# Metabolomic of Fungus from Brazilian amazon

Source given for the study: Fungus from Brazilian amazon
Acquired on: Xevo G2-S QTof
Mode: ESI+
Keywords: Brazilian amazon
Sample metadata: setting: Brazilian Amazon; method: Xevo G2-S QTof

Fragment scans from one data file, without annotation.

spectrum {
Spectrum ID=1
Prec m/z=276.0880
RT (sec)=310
102.035 <100> / 234.040 <73> / 111.020 <69> / 189.019 <61> / 233.033 <54>
120.023 <53> / 163.040 <52> / 216.029 <50> / 110.020 <50> / 206.046 <49>
149.023 <45> / 161.025 <44> / 112.018 <37> / 125.986 <33> / 230.082 <33>
102.013 <31> / 160.038 <24> / 178.047 <22> / 191.036 <21> / 179.034 <20>
111.041 <18> / 123.844 <15> / 130.008 <14> / 159.081 <14> / 215.057 <13>
129.070 <13> / 185.062 <13> / 205.035 <13> / 177.043 <12> / 113.014 <12>
177.022 <12> / 158.003 <12> / 169.064 <11> / 141.072 <11> / 119.087 <11>
137.060 <10>
}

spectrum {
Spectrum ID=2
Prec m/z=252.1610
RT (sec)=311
252.158 <100> / 194.116 <15> / 142.085 <3> / 195.117 <2> / 234.112 <1>
235.134 <1> / 210.144 <1> / 111.078 <1> / 234.105 <1> / 212.089 <1>
211.150 <1>
}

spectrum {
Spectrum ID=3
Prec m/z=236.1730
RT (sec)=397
168.069 <100> / 186.080 <46> / 123.046 <27> / 169.072 <10> / 110.023 <6>
140.073 <5> / 102.036 <4> / 141.058 <4> / 122.063 <4> / 187.084 <4>
111.023 <4> / 126.021 <2>
}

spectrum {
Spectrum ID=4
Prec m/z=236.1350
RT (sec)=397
123.046 <100> / 168.069 <82> / 186.079 <36> / 126.021 <31> / 122.062 <30>
141.057 <23> / 140.073 <19> / 110.025 <11> / 124.048 <7> / 187.081 <6>
150.059 <4> / 127.027 <4> / 107.088 <3> / 125.013 <3> / 136.113 <3>
129.074 <3> / 169.070 <2> / 169.076 <2> / 131.085 <2>
}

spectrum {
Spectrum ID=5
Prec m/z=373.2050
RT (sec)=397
192.104 <100> / 150.057 <29> / 164.108 <19> / 140.072 <15> / 119.086 <12>
164.070 <11> / 123.048 <10> / 152.072 <10> / 193.107 <9> / 163.995 <8>
166.051 <8> / 136.110 <7> / 168.066 <6> / 175.074 <6> / 108.080 <6>
184.063 <6> / 109.068 <5> / 121.102 <5> / 136.076 <5> / 193.976 <4>
166.088 <4> / 151.997 <4> / 136.117 <4> / 149.087 <4> / 141.076 <4>
260.042 <3> / 231.994 <3> / 194.120 <3> / 147.084 <3> / 216.116 <3>
182.079 <3> / 147.077 <3> / 109.063 <3> / 135.069 <3> / 147.103 <3>
138.055 <3>
}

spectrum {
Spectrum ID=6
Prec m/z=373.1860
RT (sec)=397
335.049 <100> / 333.079 <56> / 332.081 <20> / 336.052 <15> / 335.073 <14>
353.059 <14> / 334.081 <11> / 331.078 <9> / 236.129 <9> / 293.001 <9>
333.116 <6> / 192.104 <5> / 335.083 <4> / 333.054 <4> / 333.210 <4>
336.075 <4> / 234.118 <3> / 351.089 <3> / 142.089 <2> / 315.195 <2>
354.068 <2> / 117.068 <2> / 299.210 <2> / 260.047 <2> / 313.076 <2>
335.009 <2>
}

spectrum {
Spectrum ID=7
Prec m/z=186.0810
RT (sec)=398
168.068 <100> / 186.079 <51> / 123.046 <37> / 140.073 <11> / 141.056 <9>
122.062 <8> / 169.071 <7> / 126.022 <7> / 124.050 <6>
}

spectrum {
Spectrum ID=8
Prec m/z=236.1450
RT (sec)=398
123.046 <100> / 168.068 <67> / 186.078 <29> / 126.020 <29> / 122.061 <23>
102.035 <21> / 111.022 <18> / 110.023 <17> / 141.057 <16> / 140.073 <10>
169.071 <7> / 112.019 <6> / 124.048 <6> / 125.011 <4> / 111.041 <4>
142.058 <4> / 130.008 <3> / 150.056 <3> / 151.041 <3> / 128.952 <3>
112.038 <3> / 113.018 <2> / 117.070 <2> / 131.051 <2> / 105.070 <2>
102.012 <2> / 120.025 <2>
}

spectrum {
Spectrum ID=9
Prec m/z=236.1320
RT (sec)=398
123.046 <100> / 126.022 <37> / 141.058 <28> / 122.063 <22> / 160.072 <9>
102.036 <9> / 168.071 <9> / 169.074 <7> / 121.110 <7> / 110.025 <6>
127.025 <6> / 186.080 <6> / 135.840 <5> / 166.080 <4> / 121.066 <4>
141.071 <4> / 116.142 <4> / 136.042 <4> / 124.081 <4> / 115.054 <4>
137.062 <4> / 170.101 <4>
}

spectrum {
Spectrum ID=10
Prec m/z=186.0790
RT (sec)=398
168.069 <100> / 186.079 <94> / 169.071 <9>
}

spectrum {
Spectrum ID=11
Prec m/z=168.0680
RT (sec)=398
114.972 <100> / 102.015 <72> / 130.008 <49> / 128.949 <37> / 168.066 <37>
114.978 <37> / 120.024 <35> / 148.980 <35> / 113.961 <33> / 156.916 <30>
128.954 <26> / 128.064 <19> / 123.047 <18> / 151.038 <18> / 145.067 <16>
155.085 <16> / 142.075 <16> / 112.957 <15> / 137.983 <15> / 142.065 <15>
124.047 <14> / 115.051 <13> / 122.057 <13> / 146.062 <13> / 139.142 <12>
122.029 <11> / 128.972 <11> / 129.068 <11> / 139.058 <11> / 145.018 <11>
131.050 <11> / 135.104 <11> / 154.021 <11> / 156.100 <11> / 164.939 <10>
121.984 <10>
}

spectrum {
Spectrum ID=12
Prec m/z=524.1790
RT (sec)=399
457.108 <100> / 414.053 <84> / 483.124 <77> / 291.056 <27> / 261.045 <27>
458.112 <26> / 484.126 <26> / 482.117 <24> / 308.063 <23> / 361.121 <22>
288.035 <21> / 388.077 <19> / 290.048 <18> / 292.051 <18> / 415.056 <16>
410.066 <15> / 289.040 <15> / 431.126 <15> / 441.076 <14> / 410.079 <14>
475.122 <14> / 307.055 <13> / 481.112 <13> / 440.104 <13> / 264.052 <13>
274.050 <12> / 260.040 <11> / 439.096 <11> / 369.103 <10> / 459.112 <10>
424.088 <10> / 453.110 <10> / 485.129 <10> / 432.062 <10> / 397.101 <10>
292.061 <10>
}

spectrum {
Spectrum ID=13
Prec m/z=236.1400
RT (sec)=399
102.034 <100> / 111.020 <98> / 110.021 <78> / 123.045 <47> / 126.019 <46>
112.017 <44> / 111.040 <20> / 186.079 <17> / 168.065 <16> / 118.065 <14>
125.014 <13> / 122.058 <13> / 115.054 <13> / 120.023 <11> / 114.017 <10>
131.048 <9> / 125.986 <9> / 234.152 <8> / 143.041 <8> / 103.055 <7>
}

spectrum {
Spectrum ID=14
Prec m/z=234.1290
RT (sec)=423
111.019 <100> / 102.033 <99> / 166.048 <85> / 110.019 <77> / 184.059 <45>
112.017 <45> / 111.037 <25> / 125.984 <17> / 120.042 <16> / 120.022 <15>
123.047 <15> / 110.057 <12> / 113.964 <11> / 121.029 <10> / 141.955 <9>
111.042 <8> / 148.041 <8> / 128.059 <8> / 168.063 <8> / 139.986 <8>
118.045 <7> / 126.015 <7> / 123.041 <7> / 141.068 <6>
}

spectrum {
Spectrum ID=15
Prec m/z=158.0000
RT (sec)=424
102.034 <100> / 106.993 <43> / 123.048 <13> / 111.039 <12> / 158.004 <9>
125.002 <7> / 116.978 <5> / 130.006 <4> / 117.961 <4> / 102.091 <3>
103.037 <3> / 111.047 <3> / 131.087 <3> / 104.030 <3> / 147.853 <2>
148.022 <2> / 114.015 <2> / 135.869 <2>
}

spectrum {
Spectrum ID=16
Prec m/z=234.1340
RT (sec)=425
111.023 <100> / 102.035 <88> / 110.022 <64> / 166.054 <41> / 112.020 <36>
125.989 <32> / 184.065 <31> / 120.046 <30> / 111.041 <26> / 102.041 <17>
115.058 <16> / 130.010 <16> / 109.026 <11> / 110.062 <10> / 104.036 <9>
113.019 <8> / 123.084 <8> / 141.965 <7> / 111.049 <7> / 127.053 <7>
185.067 <7>
}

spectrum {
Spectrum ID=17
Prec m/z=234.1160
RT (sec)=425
234.116 <100> / 184.063 <82> / 166.052 <78> / 185.066 <9> / 167.055 <9>
192.104 <6> / 216.105 <5> / 166.089 <4> / 186.077 <3> / 206.120 <3>
168.068 <3>
}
